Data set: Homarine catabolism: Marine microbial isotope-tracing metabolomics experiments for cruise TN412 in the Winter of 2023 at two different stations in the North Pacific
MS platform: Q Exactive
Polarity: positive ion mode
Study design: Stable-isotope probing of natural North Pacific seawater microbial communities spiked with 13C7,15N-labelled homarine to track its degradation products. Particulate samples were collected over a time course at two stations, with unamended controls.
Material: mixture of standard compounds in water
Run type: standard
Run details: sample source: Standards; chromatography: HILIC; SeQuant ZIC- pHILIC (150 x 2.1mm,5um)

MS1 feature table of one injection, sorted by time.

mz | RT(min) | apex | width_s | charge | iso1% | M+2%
129.066 | 11.26 | 2.3e4 | 11 | - | - | -
84.081 | 11.26 | 2.2e4 | 13 | - | - | -
180.062 | 11.27 | 1.2e5 | 9 | - | - | -
95.050 | 11.27 | 7.6e4 | 6 | - | - | -
264.068 | 11.27 | 5.4e4 | 11 | - | - | -
396.037 | 11.27 | 3.3e4 | 28 | - | - | -
199.181 | 11.27 | 2.6e4 | 10 | - | - | -
219.048 | 11.27 | 2.6e4 | 23 | - | - | -
166.098 | 11.27 | 2.6e4 | 14 | - | - | -
116.002 | 11.29 | 2.8e4 | 27 | - | - | -
263.034 | 11.29 | 2.6e4 | 8 | - | - | -
190.957 | 11.29 | 2.4e4 | 17 | - | - | -
97.077 | 11.29 | 2.3e4 | 22 | - | - | -
97.040 | 11.30 | 3.2e4 | 20 | - | - | -
69.045 | 11.30 | 2.2e4 | 18 | - | - | -
84.045 | 11.33 | 1.1e5 | 15 | - | - | -
242.020 | 11.33 | 4.9e4 | 16 | - | - | -
216.095 | 11.33 | 3.7e4 | 12 | - | - | -
352.980 | 11.33 | 3.1e4 | 28 | - | - | -
274.090 | 11.33 | 2.8e4 | 9 | - | - | -
122.097 | 11.33 | 2.6e4 | 30 | - | - | -
155.107 | 11.33 | 2.4e4 | 10 | - | - | -
368.098 | 11.35 | 4.7e4 | 20 | - | - | -
297.093 | 11.35 | 4.4e4 | 8 | - | - | -
498.950 | 11.35 | 3.7e4 | 16 | - | - | -
542.940 | 11.35 | 3.1e4 | 22 | - | - | -
197.995 | 11.35 | 3.0e4 | 21 | - | - | -
336.326 | 11.35 | 2.8e4 | 20 | - | - | -
166.053 | 11.37 | 3.1e4 | 13 | - | - | -
261.006 | 11.37 | 2.6e4 | 15 | - | - | -
143.055 | 11.37 | 2.5e4 | 15 | - | - | -
106.066 | 11.37 | 2.4e4 | 10 | - | - | -
214.972 | 11.37 | 2.4e4 | 18 | - | - | -
145.061 | 11.38 | 4.3e4 | 11 | - | - | -
114.559 | 11.38 | 3.6e4 | 14 | - | - | -
500.949 | 11.38 | 3.1e4 | 14 | - | - | -
253.104 | 11.38 | 2.6e4 | 8 | - | - | -
60.058 | 11.40 | 4.5e4 | 8 | - | - | -
315.104 | 11.40 | 3.5e4 | 14 | - | - | -
414.981 | 11.41 | 4.3e4 | 27 | - | - | -
279.002 | 11.41 | 3.3e4 | 13 | - | - | -
199.169 | 11.41 | 3.0e4 | 29 | - | - | -
329.964 | 11.41 | 2.7e4 | 13 | - | - | -
313.176 | 11.41 | 2.5e4 | 11 | - | - | -
171.138 | 11.41 | 2.2e4 | 6 | - | - | -
647.884 | 11.41 | 2.2e4 | 11 | - | - | -
437.997 | 11.43 | 6.1e4 | 16 | - | - | -
141.005 | 11.43 | 5.2e4 | 18 | - | - | -
123.007 | 11.43 | 3.8e4 | 22 | - | - | -
333.082 | 11.43 | 3.0e4 | 22 | - | - | -
355.934 | 11.43 | 2.4e4 | 6 | - | - | -
280.999 | 11.43 | 2.2e4 | 11 | - | - | -
180.073 | 11.44 | 6.4e4 | 8 | - | - | -
91.543 | 11.44 | 3.1e4 | 26 | - | - | -
83.018 | 11.44 | 2.8e4 | 33 | - | - | -
308.990 | 11.44 | 2.7e4 | 18 | - | - | -
267.977 | 11.44 | 2.5e4 | 6 | - | - | -
236.954 | 11.44 | 2.4e4 | 7 | - | - | -
454.961 | 11.44 | 2.3e4 | 9 | - | - | -
95.050 | 11.46 | 7.3e4 | 10 | - | - | -
99.045 | 11.46 | 4.4e4 | 11 | - | - | -
159.031 | 11.46 | 3.5e4 | 28 | - | - | -
233.112 | 11.46 | 3.4e4 | 20 | - | - | -
124.004 | 11.46 | 3.3e4 | 33 | - | - | -
438.998 | 11.46 | 3.3e4 | 18 | - | - | -
167.107 | 11.46 | 2.4e4 | 10 | - | - | -
131.118 | 11.47 | 2.9e4 | 17 | - | - | -
77.039 | 11.49 | 3.6e4 | 52 | - | - | -
223.097 | 11.49 | 3.6e4 | 19 | - | - | -
112.421 | 11.49 | 2.6e4 | 29 | - | - | -
160.013 | 11.50 | 5.3e4 | 32 | - | - | -
195.123 | 11.50 | 2.2e4 | 8 | - | - | -
101.026 | 11.52 | 1.1e5 | 16 | - | - | -
68.050 | 11.52 | 8.4e4 | 5 | - | - | -
111.056 | 11.52 | 6.1e4 | 28 | - | - | -
83.536 | 11.52 | 4.0e4 | 5 | - | - | -
254.066 | 11.52 | 3.8e4 | 5 | - | - | -
252.068 | 11.53 | 9.5e4 | 9 | - | - | -
107.071 | 11.53 | 4.0e4 | 20 | - | - | -
284.295 | 11.53 | 3.5e4 | 12 | - | - | -
196.075 | 11.53 | 3.5e4 | 5 | - | - | -
183.161 | 11.53 | 3.0e4 | 19 | - | - | -
111.805 | 11.53 | 2.7e4 | 26 | - | - | -
60.065 | 11.55 | 1.3e5 | 124 | - | - | -
94.546 | 11.55 | 1.0e5 | 40 | - | - | -
340.036 | 11.55 | 8.8e4 | 8 | - | - | -
113.109 | 11.55 | 8.3e4 | 12 | - | - | -
109.102 | 11.55 | 2.6e4 | 27 | - | - | -
93.045 | 11.56 | 1.2e5 | 16 | - | - | -
166.071 | 11.56 | 6.3e4 | 261 | - | - | -
382.046 | 11.56 | 5.6e4 | 12 | - | - | -
203.617 | 11.56 | 4.9e4 | 13 | - | - | -
238.086 | 11.56 | 3.9e4 | 5 | - | - | -
117.066 | 11.56 | 3.8e4 | 16 | - | - | -
294.079 | 11.58 | 6.3e4 | 9 | - | - | -
133.063 | 11.59 | 3.7e4 | 11 | - | - | -
91.042 | 11.59 | 3.2e4 | 98 | - | - | -
95.050 | 11.61 | 9.6e4 | 14 | - | - | -
80.050 | 11.61 | 7.9e4 | 23 | - | - | -
382.058 | 11.61 | 6.8e4 | 9 | - | - | -
142.002 | 11.61 | 5.1e4 | 30 | - | - | -
338.070 | 11.61 | 5.0e4 | 11 | - | - | -
112.087 | 11.61 | 5.0e4 | 28 | - | - | -
187.060 | 11.61 | 4.3e4 | 8 | - | - | -
158.081 | 11.61 | 4.3e4 | 13 | - | - | -
87.056 | 11.61 | 4.0e4 | 16 | - | - | -
440.110 | 11.63 | 1.4e5 | 9 | - | - | -
280.092 | 11.63 | 1.2e5 | 8 | - | - | -
157.074 | 11.63 | 9.1e4 | 12 | - | - | -
184.074 | 11.63 | 8.0e4 | 10 | - | - | -
336.088 | 11.63 | 7.2e4 | 9 | - | - | -
161.096 | 11.63 | 5.3e4 | 68 | - | - | -
125.020 | 11.63 | 4.4e4 | 11 | - | - | -
271.008 | 11.63 | 3.8e4 | 32 | - | - | -
111.075 | 11.64 | 1.2e5 | 18 | - | - | -
242.064 | 11.64 | 1.1e5 | 10 | - | - | -
312.116 | 11.64 | 7.8e4 | 9 | - | - | -
274.274 | 11.64 | 4.5e4 | 23 | - | - | -
213.094 | 11.64 | 4.4e4 | 14 | - | - | -
85.029 | 11.64 | 4.1e4 | 6 | - | - | -
216.095 | 11.64 | 3.5e4 | 16 | - | - | -
385.058 | 11.64 | 3.4e4 | 11 | - | - | -
81.045 | 11.66 | 8.7e4 | 38 | - | - | -
379.096 | 11.66 | 8.5e4 | 9 | - | - | -
93.070 | 11.66 | 7.9e4 | 17 | - | - | -
132.472 | 11.66 | 7.0e4 | 10 | - | - | -
219.073 | 11.66 | 6.9e4 | 18 | - | - | -
131.684 | 11.66 | 6.6e4 | 11 | - | - | -
305.059 | 11.66 | 4.9e4 | 14 | - | - | -
217.089 | 11.66 | 4.8e4 | 40 | - | - | -
149.117 | 11.66 | 4.3e4 | 38 | - | - | -
320.072 | 11.66 | 3.4e4 | 12 | - | - | -
97.077 | 11.66 | 3.3e4 | 6 | - | - | -
115.051 | 11.66 | 3.0e4 | 15 | - | - | -
125.108 | 11.66 | 2.9e4 | 32 | - | - | -
234.077 | 11.67 | 1.3e5 | 10 | - | - | -
113.109 | 11.67 | 1.0e5 | 6 | - | - | -
353.131 | 11.67 | 5.4e4 | 9 | - | - | -
60.058 | 11.67 | 4.9e4 | 15 | - | - | -
134.078 | 11.67 | 3.5e4 | 6 | - | - | -
102.034 | 11.67 | 3.0e4 | 11 | - | - | -
437.100 | 11.67 | 2.8e4 | 8 | - | - | -
363.089 | 11.69 | 7.9e4 | 45 | - | - | -
296.092 | 11.69 | 6.0e4 | 7 | - | - | -
101.108 | 11.69 | 4.0e4 | 40 | - | - | -
83.536 | 11.69 | 3.5e4 | 10 | - | - | -
125.000 | 11.69 | 3.4e4 | 7 | - | - | -
94.546 | 11.70 | 1.1e5 | 11 | - | - | -
367.048 | 11.70 | 2.6e4 | 5 | - | - | -
292.140 | 11.72 | 6.5e4 | 9 | - | - | -
177.055 | 11.72 | 4.1e4 | 34 | - | - | -
185.026 | 11.72 | 3.5e4 | 79 | - | - | -
215.102 | 11.72 | 3.1e4 | 6 | - | - | -
363.050 | 11.72 | 3.1e4 | 7 | - | - | -
156.991 | 11.72 | 2.7e4 | 13 | - | - | -
161.092 | 11.72 | 2.6e4 | 10 | - | - | -
330.115 | 11.73 | 7.1e4 | 13 | - | - | -
109.102 | 11.73 | 3.3e4 | 70 | - | - | -
129.066 | 11.73 | 3.2e4 | 23 | - | - | -
170.027 | 11.73 | 2.5e4 | 10 | - | - | -
95.050 | 11.75 | 7.3e4 | 4 | - | - | -
60.058 | 11.75 | 4.5e4 | 39 | - | - | -
178.123 | 11.75 | 4.3e4 | 46 | - | - | -
257.267 | 11.75 | 2.8e4 | 16 | - | - | -
150.027 | 11.75 | 2.5e4 | 16 | - | - | -
113.109 | 11.76 | 1.1e5 | 4 | - | - | -
284.295 | 11.76 | 4.3e4 | 58 | - | - | -
499.952 | 11.76 | 2.7e4 | 29 | - | - | -
158.081 | 11.76 | 2.4e4 | 7 | - | - | -
114.128 | 11.76 | 2.4e4 | 22 | - | - | -
97.065 | 11.76 | 2.3e4 | 4 | - | - | -
226.022 | 11.78 | 7.6e4 | 95 | - | - | -
364.084 | 11.78 | 3.4e4 | 6 | - | - | -
111.805 | 11.78 | 2.6e4 | 11 | - | - | -
272.970 | 11.79 | 4.7e4 | 13 | - | - | -
354.051 | 11.79 | 3.9e4 | 11 | - | - | -
106.066 | 11.79 | 2.5e4 | 26 | - | - | -
502.915 | 11.79 | 2.5e4 | 13 | - | - | -
118.123 | 11.81 | 2.8e4 | 13 | - | - | -
171.138 | 11.81 | 2.7e4 | 11 | - | - | -
130.086 | 11.81 | 2.7e4 | 56 | - | - | -
95.050 | 11.82 | 7.6e4 | 5 | - | - | -
171.065 | 11.82 | 4.8e4 | 15 | - | - | -
120.973 | 11.82 | 3.0e4 | 18 | - | - | -
355.935 | 11.82 | 2.3e4 | 13 | - | - | -
60.065 | 11.84 | 1.5e5 | 50 | - | - | -
259.008 | 11.84 | 5.7e4 | 24 | - | - | -
163.033 | 11.84 | 3.4e4 | 40 | - | - | -
245.096 | 11.84 | 3.4e4 | 25 | - | - | -
97.089 | 11.84 | 3.1e4 | 15 | - | - | -
124.004 | 11.84 | 2.6e4 | 33 | - | - | -
256.166 | 11.84 | 2.3e4 | 6 | - | - | -
370.991 | 11.84 | 2.2e4 | 9 | - | - | -
236.953 | 11.84 | 2.2e4 | 7 | - | - | -
239.985 | 11.85 | 6.7e4 | 43 | 1 | 28 | -
223.987 | 11.85 | 5.1e4 | 12 | - | - | -
523.896 | 11.85 | 2.5e4 | 12 | - | - | -
284.197 | 11.85 | 2.5e4 | 10 | - | - | -
112.421 | 11.85 | 2.4e4 | 17 | - | - | -
252.072 | 11.85 | 2.3e4 | 11 | - | - | -
94.546 | 11.87 | 1.1e5 | 15 | - | - | -
73.533 | 11.87 | 6.7e4 | 4 | - | - | -
498.951 | 11.87 | 3.9e4 | 20 | - | - | -
500.949 | 11.87 | 2.9e4 | 47 | - | - | -
199.006 | 11.87 | 2.5e4 | 12 | - | - | -
236.113 | 11.87 | 2.4e4 | 8 | - | - | -
280.999 | 11.87 | 2.2e4 | 11 | - | - | -
336.326 | 11.89 | 3.0e4 | 23 | - | - | -
454.961 | 11.89 | 2.8e4 | 31 | - | - | -
97.065 | 11.89 | 2.5e4 | 11 | - | - | -
82.066 | 11.90 | 3.2e4 | 17 | - | - | -
95.050 | 11.92 | 7.5e4 | 6 | - | - | -
206.102 | 11.92 | 4.1e4 | 17 | - | - | -
89.108 | 11.92 | 2.5e4 | 34 | - | - | -
101.071 | 11.93 | 1.1e5 | 14 | - | - | -
85.048 | 11.93 | 8.7e4 | 10 | - | - | -
313.143 | 11.93 | 4.1e4 | 8 | - | - | -
64.017 | 11.93 | 4.0e4 | 9 | - | - | -
216.095 | 11.93 | 3.5e4 | 21 | - | - | -
268.063 | 11.93 | 2.7e4 | 7 | - | - | -
503.912 | 11.93 | 2.6e4 | 10 | - | - | -
149.060 | 11.93 | 2.4e4 | 21 | - | - | -
164.136 | 11.93 | 2.4e4 | 18 | - | - | -
171.077 | 11.95 | 1.2e5 | 11 | - | - | -
113.110 | 11.95 | 9.3e4 | 9 | - | - | -
112.062 | 11.95 | 5.4e4 | 18 | - | - | -
396.970 | 11.95 | 5.2e4 | 27 | - | - | -
271.008 | 11.95 | 4.9e4 | 17 | - | - | -
270.012 | 11.95 | 4.8e4 | 20 | - | - | -
308.990 | 11.95 | 3.7e4 | 36 | - | - | -
165.114 | 11.95 | 3.4e4 | 22 | - | - | -
117.066 | 11.95 | 3.3e4 | 31 | - | - | -
416.979 | 11.95 | 3.2e4 | 18 | - | - | -
415.982 | 11.95 | 2.8e4 | 32 | - | - | -
197.995 | 11.95 | 2.7e4 | 38 | - | - | -
291.079 | 11.95 | 2.5e4 | 6 | - | - | -
224.037 | 11.95 | 2.4e4 | 6 | - | - | -
183.033 | 11.95 | 2.3e4 | 18 | - | - | -
281.080 | 11.95 | 2.2e4 | 9 | - | - | -
210.072 | 11.96 | 1.4e5 | 11 | - | - | -
320.109 | 11.96 | 7.9e4 | 13 | - | - | -
353.936 | 11.96 | 4.2e4 | 39 | - | - | -
173.993 | 11.96 | 3.2e4 | 17 | - | - | -
209.039 | 11.96 | 3.2e4 | 10 | - | - | -
111.040 | 11.96 | 2.6e4 | 16 | - | - | -
218.003 | 11.96 | 2.5e4 | 8 | - | - | -
217.006 | 11.96 | 2.4e4 | 6 | - | - | -
83.018 | 11.98 | 2.6e4 | 10 | - | - | -
341.104 | 11.99 | 2.9e4 | 18 | - | - | -
193.134 | 11.99 | 2.8e4 | 18 | - | - | -
446.027 | 11.99 | 2.4e4 | 6 | - | - | -
298.097 | 11.99 | 2.2e4 | 14 | - | - | -
279.083 | 12.01 | 1.3e5 | 11 | 1 | 24 | -
148.074 | 12.01 | 5.1e4 | 13 | - | - | -
396.187 | 12.01 | 3.4e4 | 15 | - | - | -
234.185 | 12.01 | 3.2e4 | 18 | - | - | -
438.998 | 12.01 | 3.1e4 | 15 | - | - | -
199.181 | 12.01 | 2.7e4 | 122 | - | - | -
313.176 | 12.01 | 2.6e4 | 29 | - | - | -
270.148 | 12.01 | 2.3e4 | 7 | - | - | -
400.991 | 12.01 | 2.2e4 | 7 | - | - | -
397.972 | 12.02 | 2.7e4 | 18 | - | - | -
297.093 | 12.02 | 2.5e4 | 7 | - | - | -
112.175 | 12.02 | 2.5e4 | 25 | - | - | -
240.986 | 12.02 | 2.3e4 | 9 | - | - | -
87.045 | 12.04 | 3.2e4 | 28 | - | - | -
94.546 | 12.05 | 9.6e4 | 11 | - | - | -
105.045 | 12.05 | 3.3e4 | 28 | - | - | -
118.035 | 12.07 | 7.2e4 | 31 | - | - | -
141.005 | 12.07 | 5.9e4 | 18 | - | - | -
179.997 | 12.07 | 5.2e4 | 34 | - | - | -
254.047 | 12.07 | 3.4e4 | 11 | - | - | -
392.288 | 12.07 | 3.3e4 | 57 | - | - | -
198.008 | 12.07 | 3.2e4 | 18 | - | - | -
324.077 | 12.07 | 2.7e4 | 22 | - | - | -
117.103 | 12.07 | 2.5e4 | 23 | - | - | -
181.122 | 12.07 | 2.3e4 | 11 | - | - | -
237.083 | 12.07 | 2.3e4 | 7 | - | - | -
196.057 | 12.09 | 1.5e5 | 13 | 1 | 11 | 19
503.913 | 12.09 | 2.7e4 | 9 | - | - | -
383.218 | 12.09 | 2.5e4 | 15 | - | - | -
146.093 | 12.09 | 2.3e4 | 10 | - | - | -
160.023 | 12.09 | 2.3e4 | 22 | - | - | -
87.056 | 12.10 | 8.3e4 | 15 | - | - | -
102.128 | 12.10 | 3.5e4 | 23 | - | - | -
138.066 | 12.10 | 2.3e4 | 7 | - | - | -
265.177 | 12.10 | 2.2e4 | 18 | - | - | -
113.109 | 12.12 | 8.0e4 | 5 | - | - | -
83.018 | 12.12 | 2.8e4 | 10 | - | - | -
204.087 | 12.13 | 8.3e4 | 10 | - | - | -
319.115 | 12.13 | 2.5e4 | 74 | - | - | -
201.028 | 12.15 | 1.1e5 | 17 | - | - | -
116.035 | 12.15 | 3.5e4 | 10 | - | - | -
195.023 | 12.15 | 3.2e4 | 14 | - | - | -
186.076 | 12.15 | 2.7e4 | 6 | - | - | -
416.979 | 12.15 | 2.6e4 | 39 | - | - | -
113.109 | 12.16 | 8.8e4 | 6 | - | - | -
552.090 | 12.16 | 5.3e4 | 10 | - | - | -
245.051 | 12.16 | 5.0e4 | 12 | - | - | -
97.005 | 12.16 | 4.2e4 | 15 | - | - | -
343.124 | 12.16 | 4.1e4 | 12 | - | - | -
410.166 | 12.16 | 4.0e4 | 12 | - | - | -
163.060 | 12.16 | 3.4e4 | 8 | - | - | -
69.034 | 12.16 | 3.2e4 | 8 | - | - | -
144.052 | 12.16 | 2.4e4 | 28 | - | - | -
145.050 | 12.18 | 7.6e4 | 6 | - | - | -
366.095 | 12.18 | 5.2e4 | 13 | - | - | -
195.123 | 12.18 | 2.8e4 | 15 | - | - | -
339.264 | 12.18 | 2.7e4 | 22 | - | - | -
198.097 | 12.18 | 2.4e4 | 11 | - | - | -
325.113 | 12.19 | 8.1e4 | 11 | - | - | -
97.029 | 12.19 | 7.5e4 | 12 | - | - | -
135.047 | 12.19 | 6.0e4 | 9 | - | - | -
259.018 | 12.19 | 4.1e4 | 17 | - | - | -
172.153 | 12.19 | 2.2e4 | 8 | - | - | -
81.045 | 12.21 | 8.3e4 | 58 | - | - | -
127.039 | 12.21 | 8.0e4 | 12 | - | - | -
85.029 | 12.21 | 6.3e4 | 11 | - | - | -
289.092 | 12.21 | 2.6e4 | 8 | - | - | -
118.035 | 12.22 | 7.8e4 | 17 | - | - | -
145.050 | 12.22 | 6.5e4 | 6 | - | - | -
366.109 | 12.22 | 5.8e4 | 9 | - | - | -
180.087 | 12.22 | 4.6e4 | 10 | - | - | -
173.043 | 12.22 | 4.2e4 | 17 | - | - | -
367.048 | 12.22 | 4.1e4 | 16 | - | - | -
388.181 | 12.22 | 4.0e4 | 10 | - | - | -
387.075 | 12.22 | 3.8e4 | 12 | - | - | -
149.060 | 12.22 | 2.7e4 | 9 | - | - | -
94.546 | 12.24 | 1.1e5 | 21 | - | - | -
122.072 | 12.24 | 8.4e4 | 9 | - | - | -
274.039 | 12.24 | 3.8e4 | 8 | - | - | -
140.082 | 12.24 | 3.7e4 | 17 | - | - | -
502.915 | 12.24 | 2.3e4 | 4 | - | - | -
224.014 | 12.25 | 4.7e4 | 9 | - | - | -
164.136 | 12.25 | 2.3e4 | 22 | - | - | -
408.074 | 12.27 | 9.2e4 | 17 | 1 | 21 | -
554.044 | 12.27 | 2.8e4 | 14 | - | - | -
126.036 | 12.27 | 2.7e4 | 10 | - | - | -
106.066 | 12.27 | 2.4e4 | 17 | - | - | -
113.110 | 12.29 | 9.5e4 | 88 | - | - | -
400.244 | 12.29 | 3.2e4 | 45 | - | - | -
383.218 | 12.29 | 3.0e4 | 11 | - | - | -
182.078 | 12.29 | 2.6e4 | 14 | - | - | -
543.941 | 12.29 | 2.2e4 | 35 | - | - | -
95.050 | 12.30 | 9.3e4 | 23 | - | - | -
83.536 | 12.30 | 4.3e4 | 9 | - | - | -
233.536 | 12.30 | 3.2e4 | 16 | - | - | -
112.421 | 12.30 | 2.6e4 | 20 | - | - | -
385.058 | 12.30 | 2.4e4 | 17 | - | - | -
114.956 | 12.30 | 2.4e4 | 17 | - | - | -
139.098 | 12.30 | 2.3e4 | 10 | - | - | -
272.066 | 12.32 | 7.7e4 | 12 | - | - | -
289.030 | 12.32 | 6.7e4 | 10 | - | - | -
233.037 | 12.32 | 4.8e4 | 10 | - | - | -
126.022 | 12.32 | 4.6e4 | 9 | - | - | -
333.020 | 12.32 | 3.3e4 | 6 | - | - | -
226.180 | 12.32 | 2.8e4 | 63 | - | - | -
77.039 | 12.32 | 2.8e4 | 23 | - | - | -
290.031 | 12.32 | 2.7e4 | 6 | - | - | -
190.026 | 12.33 | 7.0e4 | 10 | - | - | -
169.041 | 12.33 | 3.5e4 | 8 | - | - | -
438.998 | 12.35 | 2.6e4 | 13 | - | - | -
165.114 | 12.35 | 2.5e4 | 24 | - | - | -
544.938 | 12.35 | 2.3e4 | 11 | - | - | -
230.006 | 12.36 | 5.0e4 | 11 | - | - | -
377.010 | 12.38 | 3.8e4 | 10 | - | - | -
60.058 | 12.38 | 3.8e4 | 9 | - | - | -
370.991 | 12.38 | 2.8e4 | 17 | - | - | -
224.037 | 12.38 | 2.5e4 | 35 | - | - | -
304.248 | 12.38 | 2.4e4 | 23 | - | - | -
67.042 | 12.38 | 2.4e4 | 44 | - | - | -
92.071 | 12.38 | 2.3e4 | 9 | - | - | -
314.002 | 12.39 | 7.5e4 | 61 | - | - | -
324.077 | 12.39 | 2.8e4 | 40 | - | - | -
60.045 | 12.41 | 8.7e4 | 82 | - | - | -
88.040 | 12.41 | 5.2e4 | 15 | - | - | -
123.077 | 12.41 | 3.6e4 | 15 | - | - | -
148.097 | 12.41 | 2.3e4 | 28 | - | - | -
111.039 | 12.41 | 2.3e4 | 21 | - | - | -
250.052 | 12.42 | 5.3e4 | 15 | - | - | -
268.063 | 12.44 | 3.0e4 | 9 | - | - | -
168.012 | 12.44 | 2.6e4 | 8 | - | - | -
94.546 | 12.47 | 1.2e5 | 14 | - | - | -
210.123 | 12.47 | 7.6e4 | 25 | - | - | -
210.072 | 12.47 | 6.4e4 | 13 | - | - | -
126.092 | 12.47 | 3.4e4 | 13 | - | - | -
122.097 | 12.47 | 2.3e4 | 37 | - | - | -
238.052 | 12.49 | 9.0e4 | 10 | - | - | -
237.019 | 12.49 | 2.9e4 | 9 | - | - | -
240.050 | 12.49 | 2.8e4 | 8 | - | - | -
221.088 | 12.49 | 2.7e4 | 7 | - | - | -
236.113 | 12.50 | 2.7e4 | 36 | - | - | -
100.040 | 12.50 | 2.3e4 | 22 | - | - | -
101.028 | 12.50 | 2.2e4 | 8 | - | - | -
227.018 | 12.52 | 9.1e4 | 91 | - | - | -
330.061 | 12.52 | 4.6e4 | 12 | - | - | -
157.029 | 12.52 | 2.6e4 | 18 | - | - | -
348.071 | 12.52 | 2.5e4 | 11 | - | - | -
649.884 | 12.52 | 2.4e4 | 21 | - | - | -
207.073 | 12.52 | 2.2e4 | 13 | - | - | -
